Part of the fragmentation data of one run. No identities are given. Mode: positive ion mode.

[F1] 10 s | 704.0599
m/z 83.0211 : 3.94, 86.0963 : 4.62, 522.8354 : 2.85, 531.8264 : 4.62, 548.8757 : 3.40, 554.7623 : 2.85, 642.4280 : 2.58, 643.9484 : 15.36, 644.0115 : 100.00, 645.0222 : 13.45, 646.0131 : 4.35, 657.0184 : 2.45

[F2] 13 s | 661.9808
m/z 198.9849 : 6.00, 214.9190 : 12.63, 216.9543 : 6.00, 250.9438 : 7.87, 276.9160 : 9.31, 364.9847 : 7.87, 472.8226 : 6.83, 540.0098 : 11.18, 589.8336 : 10.56, 613.7784 : 7.04, 621.8436 : 6.83, 622.0339 : 100.00, 654.7896 : 6.21, 659.9833 : 9.31

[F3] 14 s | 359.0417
m/z 134.0204 : 2.02, 199.9876 : 3.99, 204.0234 : 5.32, 220.9310 : 2.05, 226.0063 : 2.29, 255.0370 : 2.59, 257.0510 : 2.81, 269.0505 : 22.57, 271.0675 : 1.48, 287.0610 : 2.38, 288.9194 : 3.92, 301.0367 : 9.07, 315.0555 : 2.54, 359.0444 : 100.00

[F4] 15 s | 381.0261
m/z 80.9471 : 17.22, 134.0185 : 8.76, 160.0318 : 4.57, 199.9913 : 10.90, 203.0537 : 100.00, 204.0636 : 7.54, 206.8894 : 3.74, 221.0663 : 3.96, 255.0325 : 10.44, 264.9116 : 3.66, 323.0392 : 4.50, 337.0398 : 8.23, 371.4309 : 3.58, 381.0262 : 64.16

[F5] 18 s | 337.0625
m/z 132.0028 : 3.11, 138.0506 : 1.54, 146.0184 : 1.53, 175.0448 : 2.13, 203.0778 : 3.54, 204.0244 : 12.65, 205.0285 : 1.42, 221.0488 : 1.47, 233.0508 : 4.23, 234.0526 : 1.36, 235.0663 : 1.82, 247.0649 : 4.04, 279.0573 : 10.43, 337.0630 : 100.00

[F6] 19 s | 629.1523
m/z 315.0811 : 13.07, 337.0623 : 100.00, 338.0653 : 11.77, 629.1543 : 7.54

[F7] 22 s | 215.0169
m/z 85.0605 : 4.63, 86.0777 : 2.73, 86.0955 : 12.12, 132.1041 : 11.52, 133.1067 : 3.09, 158.0784 : 4.63, 171.0250 : 7.48, 193.0019 : 4.87, 215.0177 : 100.00

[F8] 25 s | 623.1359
m/z 269.9329 : 6.35, 287.0552 : 14.55, 305.0681 : 9.37, 331.0471 : 100.00, 332.0525 : 9.81, 333.0506 : 6.38, 349.0559 : 11.22, 393.9705 : 5.48, 455.9899 : 5.74, 475.9946 : 6.99, 477.9929 : 13.24, 540.0059 : 31.85, 558.0189 : 12.36, 623.1331 : 43.51

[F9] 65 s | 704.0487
m/z 270.9684 : 7.28, 383.0771 : 6.86, 565.8781 : 7.48, 584.7179 : 6.24, 601.8658 : 6.65, 638.8013 : 6.24, 644.0136 : 100.00, 645.0239 : 11.43, 646.0261 : 13.51

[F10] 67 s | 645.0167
m/z 203.0611 : 51.44, 246.8311 : 91.42, 296.9575 : 68.57, 351.0270 : 57.16, 359.0406 : 85.72, 365.1291 : 100.00, 374.8925 : 85.72, 378.8969 : 57.16, 416.9737 : 80.02, 426.8094 : 71.44, 454.9833 : 71.44, 530.8380 : 100.00, 553.7686 : 59.99, 574.8626 : 85.72

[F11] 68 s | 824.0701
m/z 203.0513 : 56.98, 204.0515 : 18.09, 256.0864 : 10.92, 396.9236 : 6.82, 515.0201 : 10.92, 560.9502 : 13.65, 591.3492 : 12.96, 623.8310 : 15.01, 644.0072 : 100.00, 644.8041 : 8.19, 645.0188 : 20.48, 688.6707 : 10.58, 730.9789 : 6.82, 734.6454 : 7.17

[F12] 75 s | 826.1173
m/z 144.0820 : 4.77, 181.1714 : 4.77, 188.0696 : 21.79, 203.0564 : 5.51, 205.0996 : 18.73, 206.1029 : 4.90, 209.1197 : 3.92, 249.0589 : 10.28, 520.0085 : 5.14, 622.0321 : 100.00, 623.0258 : 10.41, 644.0095 : 43.58, 746.9785 : 5.02, 775.4494 : 4.41

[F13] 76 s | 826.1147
m/z 188.0708 : 8.67, 203.0566 : 7.84, 205.0977 : 13.64, 209.0700 : 2.19, 227.0752 : 3.32, 340.0681 : 2.11, 622.0297 : 100.00, 623.0250 : 13.27, 624.0204 : 3.32, 644.0048 : 7.09, 645.0144 : 4.07, 661.9205 : 2.19, 758.1618 : 2.11, 823.0096 : 3.32

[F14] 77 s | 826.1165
m/z 159.0906 : 4.83, 188.0708 : 20.72, 189.0720 : 7.99, 203.0547 : 5.13, 205.0966 : 34.42, 206.0998 : 4.73, 227.0767 : 4.34, 429.0833 : 5.62, 539.9962 : 7.59, 558.0208 : 5.03, 622.0297 : 100.00, 623.0089 : 4.34, 623.0449 : 10.25, 644.0209 : 15.28

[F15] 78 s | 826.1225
m/z 188.0736 : 24.28, 203.0154 : 4.61, 203.0601 : 3.84, 205.0986 : 40.50, 206.1017 : 5.28, 227.0748 : 3.74, 228.0855 : 3.17, 540.0108 : 6.43, 622.0261 : 100.00, 623.0303 : 16.41, 644.0116 : 30.91, 647.5082 : 3.45, 697.8849 : 3.45, 736.1389 : 3.74

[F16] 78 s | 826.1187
m/z 140.0672 : 2.90, 188.0698 : 10.57, 190.0747 : 2.69, 203.0549 : 10.02, 205.0976 : 28.96, 227.9326 : 3.39, 315.0884 : 3.11, 391.9742 : 2.56, 586.6001 : 2.49, 621.4979 : 2.42, 622.0273 : 100.00, 623.0272 : 8.84, 642.1289 : 2.35, 644.0145 : 25.37

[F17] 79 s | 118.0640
m/z 91.0563 : 8.01, 118.0658 : 100.00

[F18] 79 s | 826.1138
m/z 188.0711 : 22.33, 189.0786 : 5.73, 203.0489 : 3.22, 205.0997 : 28.12, 229.9206 : 3.09, 249.0633 : 4.18, 494.4550 : 3.48, 621.9324 : 3.80, 622.0272 : 100.00, 623.0330 : 20.59, 624.0607 : 2.38, 644.0040 : 20.72, 645.0197 : 2.77, 716.9858 : 2.45

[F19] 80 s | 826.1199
m/z 166.0364 : 2.63, 188.0707 : 19.69, 189.0725 : 6.52, 203.0533 : 13.94, 205.0968 : 35.60, 223.0651 : 2.51, 263.0869 : 2.87, 622.0304 : 100.00, 622.0970 : 2.57, 623.0321 : 14.25, 624.0330 : 2.69, 644.0109 : 20.35, 645.0201 : 2.57, 652.7985 : 2.51

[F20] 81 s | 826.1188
m/z 188.0714 : 15.05, 189.0752 : 4.09, 203.0506 : 11.02, 205.0961 : 41.26, 206.1002 : 5.45, 232.9879 : 2.22, 351.9365 : 2.50, 477.9841 : 2.78, 622.0291 : 100.00, 623.0304 : 25.46, 624.0438 : 5.34, 627.0082 : 2.33, 644.0075 : 21.77, 670.9968 : 2.44

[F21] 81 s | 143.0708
m/z 97.9654 : 55.91, 117.0601 : 100.00

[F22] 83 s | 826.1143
m/z 90.9805 : 2.52, 146.1300 : 2.15, 159.0919 : 3.20, 188.0704 : 16.48, 189.0723 : 3.73, 203.0535 : 11.02, 205.0663 : 2.68, 205.0992 : 26.88, 206.0938 : 5.25, 272.9528 : 2.31, 516.0740 : 2.84, 622.0314 : 100.00, 623.0357 : 12.07, 644.0104 : 28.76

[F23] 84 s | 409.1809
m/z 146.0623 : 5.53, 188.0327 : 4.27, 188.0708 : 100.00, 189.0728 : 10.05, 205.0963 : 42.58, 205.2004 : 3.64, 206.0989 : 11.43, 234.0751 : 4.90, 283.0109 : 3.77, 283.0354 : 3.02, 283.1255 : 3.14, 314.8162 : 5.28, 363.0135 : 3.77, 407.1584 : 5.03

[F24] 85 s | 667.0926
m/z 227.9227 : 5.53, 250.0636 : 4.68, 263.8542 : 6.38, 316.9633 : 5.53, 396.9772 : 6.81, 430.1017 : 7.23, 541.0944 : 4.90, 542.8320 : 4.68, 568.0888 : 7.02, 610.8392 : 6.38, 621.9323 : 7.87, 621.9750 : 14.47, 622.0338 : 100.00, 623.0328 : 21.70

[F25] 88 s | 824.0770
m/z 153.8176 : 9.91, 175.0311 : 7.66, 188.0680 : 40.55, 203.0539 : 25.44, 205.0948 : 18.02, 249.0549 : 5.63, 250.0705 : 6.53, 587.0649 : 7.21, 622.0295 : 100.00, 623.0428 : 9.23, 644.0148 : 49.10, 666.5204 : 6.76, 709.9118 : 7.21, 765.9890 : 6.30

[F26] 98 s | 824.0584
m/z 203.0493 : 45.58, 221.0594 : 10.46, 227.9558 : 8.85, 325.1080 : 6.97, 416.9742 : 6.70, 427.4781 : 9.65, 643.9481 : 7.78, 644.0115 : 100.00, 667.0062 : 6.70, 702.7966 : 7.24, 710.7714 : 10.99, 716.8679 : 7.51, 718.7990 : 15.55, 725.8389 : 6.97

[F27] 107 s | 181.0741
m/z 113.9592 : 4.78, 124.0508 : 14.33, 139.9645 : 4.62, 140.9641 : 6.05, 141.9616 : 8.28, 142.0629 : 8.44, 143.0639 : 7.32, 148.9470 : 6.05, 157.9705 : 5.10, 159.9647 : 8.28, 170.1748 : 6.53, 181.0743 : 100.00

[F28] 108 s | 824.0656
m/z 175.0338 : 10.16, 203.0511 : 88.87, 204.0556 : 9.52, 467.8348 : 8.57, 532.7908 : 10.16, 538.9576 : 9.52, 622.0068 : 9.20, 644.0121 : 100.00, 645.0168 : 42.85, 656.8614 : 12.06, 668.7583 : 8.57, 703.9961 : 9.84, 776.9017 : 9.20, 799.3016 : 10.16

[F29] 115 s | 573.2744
m/z 104.0517 : 39.84, 156.0771 : 15.77, 175.0913 : 45.46, 176.0936 : 19.79, 203.0853 : 36.35, 217.0844 : 21.66, 218.0859 : 14.44, 245.0783 : 17.92, 299.1317 : 14.17, 318.1126 : 23.54, 544.8379 : 13.10, 546.5238 : 16.31, 569.2328 : 15.50, 573.2742 : 100.00

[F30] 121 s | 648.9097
m/z 159.0748 : 28.35, 185.0957 : 19.45, 226.9431 : 20.01, 299.1090 : 23.90, 472.2424 : 28.90, 536.9858 : 21.67, 555.3049 : 24.45, 573.2809 : 20.56, 595.4883 : 24.45, 598.8881 : 22.78, 607.5436 : 19.45, 627.1378 : 20.56, 631.9156 : 21.67, 648.9146 : 100.00

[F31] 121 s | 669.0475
m/z 129.0994 : 12.26, 187.0743 : 12.59, 288.9602 : 11.94, 316.1057 : 14.51, 435.1631 : 17.42, 464.8842 : 12.26, 558.0251 : 12.90, 622.0275 : 100.00, 623.0294 : 50.34, 624.0258 : 13.22, 639.7990 : 16.13, 649.0935 : 14.20, 659.3138 : 20.64, 660.0981 : 11.94

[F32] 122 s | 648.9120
m/z 129.1017 : 28.61, 223.1056 : 20.25, 224.1108 : 9.33, 254.1142 : 6.59, 424.1564 : 9.01, 503.2233 : 7.07, 572.7822 : 8.20, 593.8038 : 7.88, 596.9864 : 6.75, 601.3548 : 6.75, 602.1176 : 14.15, 643.6321 : 9.16, 646.0172 : 6.75, 648.9085 : 100.00

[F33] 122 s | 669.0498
m/z 129.1035 : 11.32, 300.9617 : 8.78, 437.1939 : 8.08, 479.1002 : 8.08, 482.8740 : 9.01, 489.9758 : 8.54, 581.7772 : 8.54, 604.7914 : 11.08, 622.0299 : 100.00, 623.0235 : 12.71, 628.9612 : 8.54, 649.9237 : 8.54, 665.2159 : 8.08, 669.0418 : 45.04

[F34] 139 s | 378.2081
m/z 113.9606 : 10.16, 126.0537 : 21.90, 169.1343 : 42.85, 197.1287 : 38.09, 200.8809 : 11.11, 227.1004 : 21.26, 251.0900 : 13.33, 270.1573 : 11.43, 280.1459 : 12.70, 328.6771 : 100.00, 329.1709 : 55.22, 333.1985 : 12.70, 336.8933 : 11.74, 378.2093 : 39.67

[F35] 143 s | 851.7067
m/z 235.0965 : 41.41, 483.2188 : 27.25, 680.8214 : 29.15, 816.6841 : 29.42, 817.0234 : 58.04, 817.3530 : 52.03, 817.6992 : 27.25, 818.0312 : 25.62, 840.0316 : 26.44, 840.6985 : 25.07, 846.0255 : 49.34, 846.3668 : 32.42, 846.7042 : 28.60, 851.7076 : 100.00

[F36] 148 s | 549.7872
m/z 110.0712 : 27.76, 165.0783 : 6.00, 272.1642 : 3.83, 279.0675 : 3.33, 288.1991 : 3.33, 296.1447 : 16.42, 297.1540 : 8.83, 316.1372 : 5.67, 324.1431 : 9.75, 325.1521 : 3.83, 412.9335 : 3.33, 473.2374 : 4.33, 506.0249 : 3.58, 549.7873 : 100.00

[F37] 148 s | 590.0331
m/z 120.0808 : 42.53, 169.0618 : 41.70, 240.1316 : 89.01, 268.1298 : 62.26, 382.1726 : 52.88, 497.2059 : 36.30, 523.2546 : 50.00, 581.2688 : 38.38, 581.5258 : 51.66, 582.6270 : 44.82, 585.5260 : 100.00, 585.7735 : 46.48, 586.0237 : 41.09, 590.0291 : 79.69

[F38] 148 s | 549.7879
m/z 110.0730 : 7.20, 111.0731 : 2.58, 138.0683 : 2.33, 175.1188 : 5.12, 216.1002 : 2.33, 251.1315 : 2.53, 296.1504 : 12.77, 316.1290 : 2.43, 324.1513 : 6.71, 325.1534 : 5.66, 488.2380 : 3.58, 489.2381 : 2.24, 540.7847 : 5.86, 549.7885 : 100.00

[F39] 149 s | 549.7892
m/z 110.0716 : 7.53, 153.0285 : 4.22, 156.0121 : 4.79, 170.0958 : 5.14, 216.0988 : 5.48, 296.1503 : 4.91, 324.1454 : 14.95, 325.1528 : 11.65, 342.0986 : 5.02, 357.1468 : 5.14, 410.9928 : 4.45, 501.4688 : 4.45, 510.0467 : 4.57, 549.7861 : 100.00

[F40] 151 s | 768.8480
m/z 87.0542 : 8.91, 136.0805 : 7.67, 182.0829 : 15.76, 445.2492 : 6.99, 576.3232 : 6.85, 614.1953 : 10.14, 645.3402 : 18.08, 646.3421 : 7.81, 739.7123 : 8.76, 741.0016 : 8.63, 758.4172 : 10.96, 759.8327 : 7.26, 760.8534 : 7.81, 768.8466 : 100.00

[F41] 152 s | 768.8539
m/z 136.0750 : 22.29, 232.9826 : 16.28, 239.1025 : 27.32, 353.1456 : 10.66, 354.1480 : 10.66, 440.1809 : 24.80, 460.1652 : 11.43, 574.2952 : 22.29, 614.2141 : 11.43, 632.2056 : 10.66, 645.3292 : 18.99, 666.9860 : 11.82, 736.8768 : 18.80, 768.8494 : 100.00

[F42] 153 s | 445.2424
m/z 147.1186 : 6.51, 155.0757 : 5.94, 157.0622 : 6.22, 201.1234 : 47.80, 203.1278 : 7.64, 229.1188 : 100.00, 230.1241 : 13.16, 231.1261 : 7.07, 232.9838 : 56.30, 262.1194 : 5.94, 311.1568 : 6.65, 328.1848 : 20.37, 388.1965 : 6.51, 416.1827 : 9.90

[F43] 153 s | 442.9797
m/z 144.0750 : 9.44, 201.1244 : 68.75, 204.1913 : 11.05, 229.1209 : 100.00, 232.9854 : 87.06, 249.9839 : 11.05, 299.1296 : 9.97, 328.1875 : 9.97, 329.1914 : 8.89, 331.1913 : 19.68, 357.9658 : 10.78, 387.0772 : 10.24, 388.1919 : 9.44, 399.1949 : 9.70

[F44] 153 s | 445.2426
m/z 201.1239 : 49.00, 202.1270 : 14.60, 229.1191 : 76.46, 232.9892 : 100.00, 234.9937 : 10.64, 250.9973 : 9.90, 259.0317 : 9.66, 269.1240 : 16.09, 328.1898 : 34.16, 331.1853 : 13.61, 331.6917 : 13.61, 359.1487 : 10.64, 407.0316 : 12.62, 425.0601 : 12.62

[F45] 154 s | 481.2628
m/z 159.0923 : 16.36, 163.0026 : 8.98, 167.0982 : 7.60, 203.0698 : 16.13, 232.9423 : 8.06, 275.0287 : 8.29, 304.0994 : 10.37, 307.9445 : 7.60, 309.1886 : 7.84, 325.0697 : 10.14, 386.1426 : 8.06, 402.2330 : 8.76, 416.7251 : 7.60, 481.2639 : 100.00

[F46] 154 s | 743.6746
m/z 240.1363 : 12.46, 337.1476 : 5.40, 382.1639 : 5.40, 497.1987 : 8.57, 504.7794 : 5.36, 578.3027 : 5.70, 578.8096 : 4.92, 680.3490 : 11.25, 680.8495 : 5.26, 737.3356 : 5.36, 737.6736 : 10.13, 738.0059 : 11.10, 738.6698 : 7.59, 743.6761 : 100.00

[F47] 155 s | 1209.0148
m/z 219.0318 : 10.25, 315.0730 : 11.28, 488.1689 : 9.48, 799.0593 : 11.28, 867.8918 : 12.56, 988.0138 : 12.82, 1093.1960 : 10.51, 1105.4716 : 9.48, 1114.5059 : 100.00, 1115.0048 : 59.23, 1115.5074 : 92.04, 1116.0217 : 14.87, 1116.4921 : 10.25, 1122.0004 : 9.48

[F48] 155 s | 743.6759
m/z 240.1327 : 5.53, 337.1533 : 8.96, 480.1765 : 4.79, 497.1970 : 5.93, 504.7580 : 4.17, 579.2955 : 4.35, 654.6458 : 5.01, 680.3457 : 13.83, 680.8414 : 6.15, 737.6733 : 6.41, 738.0027 : 13.05, 738.3301 : 5.31, 740.2914 : 5.36, 743.6774 : 100.00

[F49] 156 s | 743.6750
m/z 87.0532 : 5.20, 240.1371 : 6.67, 337.1480 : 5.13, 344.1752 : 6.53, 382.1707 : 6.60, 476.9500 : 4.21, 560.5782 : 4.14, 578.2923 : 8.15, 578.7990 : 5.48, 680.3564 : 9.83, 680.8551 : 8.15, 737.6639 : 10.60, 738.6583 : 10.82, 743.6729 : 100.00

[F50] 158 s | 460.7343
m/z 90.9779 : 11.38, 174.0902 : 8.47, 223.0081 : 7.99, 263.1385 : 100.00, 264.1496 : 16.22, 306.2019 : 8.96, 361.2083 : 8.47, 373.8140 : 8.72, 378.1879 : 9.92, 378.7080 : 9.69, 395.0275 : 9.20, 403.0340 : 8.23, 445.0733 : 8.47, 460.7350 : 9.20

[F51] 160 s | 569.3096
m/z 253.0906 : 7.88, 301.9560 : 7.57, 323.1046 : 8.48, 341.1000 : 11.21, 385.2217 : 10.00, 388.9072 : 7.88, 429.5054 : 10.00, 465.0059 : 7.57, 468.0284 : 10.00, 483.2399 : 8.48, 492.2807 : 9.70, 551.5192 : 15.15, 553.0922 : 8.48, 569.3148 : 100.00

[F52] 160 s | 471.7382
m/z 86.0952 : 100.00, 110.0696 : 8.37, 132.1026 : 67.53, 173.1297 : 11.08, 245.1899 : 15.38, 296.1495 : 20.59, 306.1216 : 7.35, 324.1448 : 18.21, 325.1515 : 7.58, 397.1933 : 7.58, 397.7379 : 7.46, 406.1908 : 9.73, 435.1768 : 9.39, 462.7306 : 10.07

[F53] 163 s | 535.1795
m/z 200.9776 : 2.17, 240.0997 : 2.75, 261.0753 : 11.34, 262.0765 : 2.02, 279.0855 : 100.00, 280.0862 : 16.10, 299.1378 : 2.17, 341.0621 : 2.80, 353.0426 : 2.54, 394.1897 : 2.28, 401.1090 : 2.43, 410.1889 : 2.02, 442.0411 : 2.23, 515.1139 : 2.02

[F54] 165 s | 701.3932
m/z 191.0792 : 6.96, 419.4531 : 7.39, 426.9868 : 7.17, 448.2744 : 6.54, 454.9466 : 7.17, 476.0199 : 6.96, 499.1805 : 7.39, 503.0792 : 6.75, 521.0120 : 6.54, 606.8682 : 9.49, 644.0059 : 55.27, 645.0153 : 10.13, 682.2588 : 6.96, 701.3954 : 100.00

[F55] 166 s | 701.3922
m/z 173.1276 : 3.26, 380.1035 : 2.95, 481.0943 : 3.26, 521.1965 : 3.05, 532.0944 : 4.21, 558.8777 : 2.95, 590.3097 : 4.53, 605.0361 : 2.95, 621.8625 : 3.05, 626.8963 : 3.37, 644.0120 : 15.05, 687.2977 : 2.63, 688.4951 : 3.58, 701.3933 : 100.00

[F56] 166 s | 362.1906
m/z 89.0611 : 7.48, 141.0192 : 20.87, 159.1165 : 100.00, 160.1193 : 7.73, 169.1253 : 8.50, 228.0287 : 11.08, 243.1361 : 7.73, 256.0573 : 9.02, 262.9237 : 9.53, 271.2173 : 9.02, 316.1759 : 10.31, 328.1517 : 10.05, 343.1409 : 7.73, 362.1934 : 70.36

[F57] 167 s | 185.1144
m/z 84.9573 : 8.02, 140.0431 : 12.56, 144.0007 : 13.37, 145.1046 : 8.56, 181.1287 : 7.75, 182.1297 : 7.22, 185.1168 : 100.00

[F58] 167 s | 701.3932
m/z 89.0584 : 10.28, 178.9937 : 10.28, 179.0710 : 9.17, 355.0363 : 9.17, 375.0630 : 9.44, 432.7075 : 10.83, 485.0722 : 11.66, 546.9120 : 9.17, 553.1395 : 10.00, 572.1989 : 9.72, 644.0106 : 77.78, 658.2225 : 9.72, 679.6575 : 9.44, 701.3950 : 100.00

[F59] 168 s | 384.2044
m/z 89.0590 : 16.93, 144.0838 : 9.68, 145.0511 : 9.14, 166.0822 : 11.83, 188.1175 : 9.68, 209.1174 : 10.49, 214.9807 : 4.84, 283.0385 : 4.30, 295.0378 : 8.60, 297.1467 : 9.14, 308.9218 : 11.56, 380.0157 : 7.79, 384.2055 : 100.00

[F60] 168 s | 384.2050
m/z 133.0837 : 27.73, 144.9602 : 10.06, 209.1145 : 6.40, 223.0617 : 11.58, 296.8293 : 4.88, 296.9826 : 8.54, 298.7691 : 7.93, 299.0713 : 7.62, 302.1230 : 10.06, 332.2223 : 6.10, 376.2830 : 9.45, 382.1585 : 10.36, 384.2066 : 100.00

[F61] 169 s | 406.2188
m/z 132.1022 : 4.87, 149.1298 : 10.02, 150.1345 : 5.28, 188.1070 : 5.68, 210.0260 : 5.28, 229.1164 : 4.60, 232.1590 : 6.49, 235.9682 : 4.87, 241.9810 : 4.33, 247.0559 : 5.41, 249.1233 : 4.46, 282.9273 : 5.01, 303.1466 : 4.87, 406.2200 : 100.00

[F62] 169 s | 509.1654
m/z 174.0592 : 14.67, 223.1201 : 11.94, 250.9454 : 15.36, 268.9973 : 13.31, 269.1235 : 21.84, 276.1186 : 13.99, 305.0453 : 15.70, 332.1538 : 14.33, 333.1299 : 100.00, 351.0119 : 11.60, 385.9762 : 12.62, 395.8730 : 16.38, 444.9793 : 11.94, 481.0795 : 13.31

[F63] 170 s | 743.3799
m/z 86.0979 : 22.46, 104.0528 : 31.69, 150.0588 : 34.03, 216.0956 : 33.57, 226.1206 : 26.25, 329.1858 : 18.68, 358.1465 : 26.95, 375.1713 : 100.00, 376.1791 : 27.20, 506.2098 : 20.80, 684.4134 : 38.53, 685.4012 : 24.11, 738.0499 : 34.74, 743.3751 : 32.15

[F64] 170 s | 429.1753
m/z 152.1232 : 14.92, 191.1068 : 16.85, 240.0192 : 10.22, 253.1426 : 100.00, 255.1573 : 7.73, 261.1138 : 10.77, 273.0875 : 7.18, 297.1151 : 6.35, 299.1461 : 12.71, 325.1048 : 6.35, 387.0162 : 8.84, 388.4666 : 12.43, 409.2204 : 5.80, 429.1782 : 49.73

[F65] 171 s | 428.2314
m/z 89.0570 : 7.20, 130.0635 : 6.17, 142.9392 : 8.03, 166.0938 : 6.79, 180.1098 : 8.03, 191.1089 : 7.41, 243.1232 : 6.17, 253.1421 : 40.53, 254.1446 : 15.84, 366.0631 : 6.17, 385.1195 : 7.61, 396.1356 : 8.85, 397.9605 : 8.44, 428.2317 : 100.00

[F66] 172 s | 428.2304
m/z 102.0682 : 6.01, 144.0786 : 5.86, 164.9333 : 5.11, 177.1152 : 6.76, 193.0426 : 5.86, 205.0922 : 6.60, 210.1205 : 6.30, 222.0441 : 5.40, 232.1237 : 7.35, 253.1425 : 11.71, 330.9534 : 5.71, 373.9842 : 5.55, 426.1501 : 9.31, 428.2348 : 100.00

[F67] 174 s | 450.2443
m/z 89.0613 : 12.79, 134.0841 : 8.14, 254.9776 : 8.43, 270.9543 : 12.50, 275.1460 : 9.59, 277.1753 : 7.56, 284.3148 : 10.75, 288.1609 : 11.05, 291.1366 : 9.30, 330.8937 : 8.14, 376.3946 : 13.66, 432.0459 : 12.79, 447.1400 : 11.63, 450.2463 : 100.00

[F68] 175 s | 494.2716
m/z 141.0177 : 5.18, 230.0793 : 5.88, 265.1602 : 4.20, 312.1446 : 5.04, 312.9506 : 4.20, 318.1582 : 6.02, 339.0887 : 5.74, 364.8554 : 4.06, 364.9249 : 4.48, 390.9310 : 4.90, 391.8473 : 5.88, 428.8784 : 5.18, 481.1228 : 4.20, 494.2671 : 100.00

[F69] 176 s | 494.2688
m/z 144.0786 : 8.37, 159.1050 : 4.70, 180.1031 : 7.05, 232.1293 : 6.61, 271.1131 : 3.82, 282.9725 : 4.85, 357.0272 : 4.41, 362.1943 : 4.11, 379.2979 : 5.14, 471.1445 : 6.61, 475.1112 : 6.46, 481.0174 : 4.99, 491.7534 : 4.11, 494.2726 : 100.00

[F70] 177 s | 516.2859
m/z 185.1719 : 4.90, 212.1308 : 6.97, 232.1337 : 7.48, 308.1249 : 6.32, 336.1263 : 5.03, 340.0929 : 5.29, 344.1104 : 5.55, 364.7904 : 4.52, 384.2418 : 5.94, 404.1283 : 4.77, 501.2581 : 5.29, 505.3035 : 9.94, 513.7755 : 10.45, 516.2831 : 100.00

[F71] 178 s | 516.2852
m/z 83.0248 : 13.67, 89.0576 : 37.48, 133.0860 : 12.15, 157.0870 : 9.88, 213.1656 : 9.11, 223.0945 : 12.92, 239.1282 : 9.11, 319.2090 : 9.11, 342.1472 : 10.63, 368.0810 : 10.89, 394.1705 : 14.43, 402.9015 : 9.11, 430.1591 : 11.14, 516.2826 : 100.00

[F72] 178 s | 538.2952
m/z 133.0882 : 10.21, 166.0811 : 19.82, 215.1451 : 12.31, 221.0814 : 9.91, 233.0807 : 10.51, 237.1492 : 11.11, 267.1888 : 11.41, 326.1508 : 11.71, 344.2562 : 9.91, 391.4621 : 11.41, 392.1585 : 9.91, 527.3315 : 11.41, 536.2174 : 12.61, 538.2983 : 100.00

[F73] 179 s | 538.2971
m/z 87.0437 : 8.78, 133.0859 : 10.14, 155.0987 : 6.66, 202.9368 : 5.75, 210.1185 : 5.75, 289.2550 : 5.90, 318.1527 : 7.56, 319.1056 : 5.45, 347.0314 : 6.05, 412.1239 : 5.75, 444.0259 : 6.05, 492.1462 : 7.56, 494.0787 : 5.60, 538.2946 : 100.00

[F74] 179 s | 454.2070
m/z 86.0984 : 8.64, 165.0876 : 10.03, 189.0580 : 10.31, 261.1842 : 9.19, 269.9274 : 9.19, 277.1718 : 8.91, 278.1790 : 100.00, 279.1817 : 32.86, 284.2497 : 10.31, 291.1281 : 13.09, 292.2146 : 8.91, 295.0455 : 10.03, 309.0536 : 10.58, 454.2045 : 12.54

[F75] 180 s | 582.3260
m/z 83.0214 : 10.88, 285.1195 : 9.26, 299.1396 : 9.26, 358.4015 : 11.11, 359.9266 : 10.65, 385.1141 : 10.42, 406.0514 : 12.96, 415.8528 : 12.27, 494.7835 : 9.49, 496.0573 : 10.19, 500.9991 : 11.11, 546.1464 : 12.73, 568.2473 : 12.73, 582.3194 : 100.00

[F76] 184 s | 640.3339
m/z 323.2432 : 13.31, 325.2451 : 20.19, 329.3798 : 9.74, 354.2628 : 9.74, 371.0355 : 9.27, 371.2618 : 17.81, 389.2612 : 11.40, 413.2837 : 9.50, 464.3056 : 100.00, 465.3142 : 28.98, 466.3090 : 15.20, 468.2694 : 10.93, 500.1319 : 12.12, 615.1033 : 9.50

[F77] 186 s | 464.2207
m/z 203.0698 : 4.79, 236.0152 : 2.13, 237.1026 : 2.33, 269.1322 : 2.84, 288.1584 : 41.60, 289.1629 : 5.55, 290.1817 : 2.25, 297.1250 : 25.98, 298.1328 : 4.38, 335.1369 : 2.04, 404.1926 : 2.63, 447.2360 : 2.13, 448.2340 : 2.29, 464.2186 : 100.00

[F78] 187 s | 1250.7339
m/z 138.0555 : 50.29, 168.0636 : 14.33, 197.0483 : 12.22, 204.0843 : 60.11, 274.0895 : 100.00, 292.1054 : 11.94, 366.1412 : 62.65, 367.1407 : 13.77, 657.2380 : 20.64, 658.2322 : 10.39, 1226.4469 : 10.96, 1229.9686 : 10.68, 1231.6769 : 10.82, 1250.7332 : 11.52

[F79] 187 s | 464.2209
m/z 94.0704 : 2.11, 199.1402 : 2.33, 203.0720 : 4.83, 269.1310 : 2.17, 288.1581 : 34.06, 289.1602 : 6.72, 293.0684 : 2.28, 297.0722 : 3.39, 297.1237 : 22.00, 298.1290 : 3.05, 344.0342 : 2.56, 374.9704 : 2.17, 449.0924 : 2.22, 464.2183 : 100.00

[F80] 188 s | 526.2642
m/z 123.0488 : 8.09, 200.9492 : 6.27, 218.0383 : 6.93, 226.1110 : 6.76, 262.0633 : 7.26, 348.2139 : 8.25, 350.1977 : 11.72, 350.2314 : 100.00, 351.2348 : 33.33, 352.2127 : 6.43, 352.2434 : 10.56, 381.1255 : 5.94, 442.4586 : 7.92, 526.2675 : 6.11

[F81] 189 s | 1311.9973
m/z 168.0645 : 40.38, 204.0877 : 41.63, 274.0971 : 100.00, 292.1009 : 27.64, 657.2523 : 22.99, 825.1608 : 20.81, 1240.0149 : 28.27, 1255.7156 : 26.39, 1264.6549 : 27.64, 1278.7977 : 24.84, 1283.9342 : 23.29, 1304.9893 : 20.50, 1308.1206 : 22.05, 1309.3650 : 21.42

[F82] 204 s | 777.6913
m/z 120.0815 : 13.26, 175.0697 : 10.93, 448.8521 : 9.77, 458.0194 : 12.79, 540.8693 : 10.00, 623.0510 : 9.77, 628.0462 : 12.09, 671.0466 : 12.32, 671.8272 : 10.70, 731.6882 : 100.00, 732.6868 : 41.41, 756.9476 : 17.44, 768.8873 : 10.47, 777.6997 : 34.89

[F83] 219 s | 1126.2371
m/z 86.0948 : 55.22, 120.0805 : 83.15, 138.0540 : 39.40, 173.1299 : 37.38, 189.1254 : 45.12, 204.0863 : 100.00, 248.1230 : 35.69, 274.0960 : 60.25, 288.1553 : 37.38, 366.1420 : 49.17, 416.2171 : 94.97, 417.2173 : 56.25, 1103.3608 : 38.04, 1119.0703 : 38.38

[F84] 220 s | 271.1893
m/z 85.0975 : 2.51, 93.0427 : 3.66, 135.0008 : 3.54, 135.0411 : 3.43, 145.1916 : 2.74, 201.0599 : 2.97, 211.1553 : 4.46, 217.0036 : 3.54, 251.1964 : 3.66, 255.1211 : 3.09, 271.1909 : 100.00

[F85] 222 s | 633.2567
m/z 255.1108 : 5.96, 274.1322 : 5.04, 283.2493 : 5.51, 299.1387 : 48.29, 300.1317 : 9.86, 301.1489 : 6.08, 379.2498 : 5.16, 427.1516 : 14.90, 428.7198 : 5.51, 429.1613 : 14.56, 459.3380 : 6.19, 515.2340 : 7.23, 631.2303 : 5.62, 633.2547 : 100.00

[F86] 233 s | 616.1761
m/z 144.0787 : 2.38, 177.0406 : 1.79, 255.1120 : 2.79, 393.9690 : 2.75, 417.1746 : 1.92, 498.1517 : 5.36, 499.1559 : 2.20, 543.1447 : 2.56, 557.1574 : 16.61, 558.1619 : 5.86, 559.1746 : 5.13, 572.5848 : 1.79, 614.1771 : 12.45, 616.1761 : 100.00

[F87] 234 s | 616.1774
m/z 471.1064 : 0.74, 497.1417 : 0.99, 498.1482 : 6.43, 499.1536 : 1.21, 509.0238 : 0.74, 539.9962 : 1.16, 555.1693 : 1.82, 556.6407 : 0.93, 557.1672 : 13.61, 558.1633 : 6.45, 559.1787 : 1.22, 598.1599 : 0.78, 614.1824 : 6.38, 616.1775 : 100.00

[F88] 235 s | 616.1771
m/z 252.0551 : 0.90, 329.1855 : 0.96, 333.2057 : 0.98, 424.2483 : 0.77, 497.1531 : 1.22, 498.1497 : 8.26, 499.1535 : 3.54, 555.1743 : 1.32, 557.1628 : 15.98, 558.1699 : 6.90, 559.1785 : 1.21, 573.2672 : 0.77, 614.1826 : 7.63, 616.1777 : 100.00

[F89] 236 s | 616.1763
m/z 333.2015 : 0.84, 335.2272 : 0.80, 483.1367 : 0.73, 485.1372 : 0.73, 497.1632 : 1.21, 498.1459 : 8.94, 499.1569 : 3.56, 500.1562 : 1.07, 555.1662 : 2.34, 557.1616 : 18.33, 558.1680 : 7.74, 559.1646 : 0.80, 614.1830 : 6.02, 616.1769 : 100.00

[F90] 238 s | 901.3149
m/z 86.0939 : 3.78, 138.0561 : 3.96, 557.1699 : 5.30, 614.1708 : 10.32, 615.1800 : 3.01, 616.1761 : 100.00, 617.1782 : 34.55, 618.1823 : 6.98, 619.1786 : 3.01, 844.7369 : 3.54, 855.9732 : 3.20, 883.2924 : 4.35, 898.5178 : 3.11, 901.3120 : 4.49

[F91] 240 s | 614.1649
m/z 237.1008 : 6.41, 441.1532 : 6.41, 484.2148 : 6.57, 498.1521 : 39.43, 499.1492 : 23.24, 502.9887 : 6.73, 542.1332 : 6.89, 557.1612 : 100.00, 558.1694 : 39.11, 572.1475 : 15.38, 573.1427 : 8.81, 579.2109 : 6.57, 611.2545 : 6.73, 614.1716 : 51.12

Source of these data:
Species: Homo sapiens
Instrument: maXis
Preparation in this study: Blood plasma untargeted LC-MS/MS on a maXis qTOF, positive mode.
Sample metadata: method: LC-MS/MS positive mode maXis; material: blood plasma; time: 480 min after dosing; clinical group: before antibiotics; treatment: probe drugs (omeprazole, dextromethorphan, caffeine, midazolam)
Data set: INN - Drug Metabolism Blood
Tags: blood, human, mass spectrometry, metabolomics, untargeted, drug metabolism
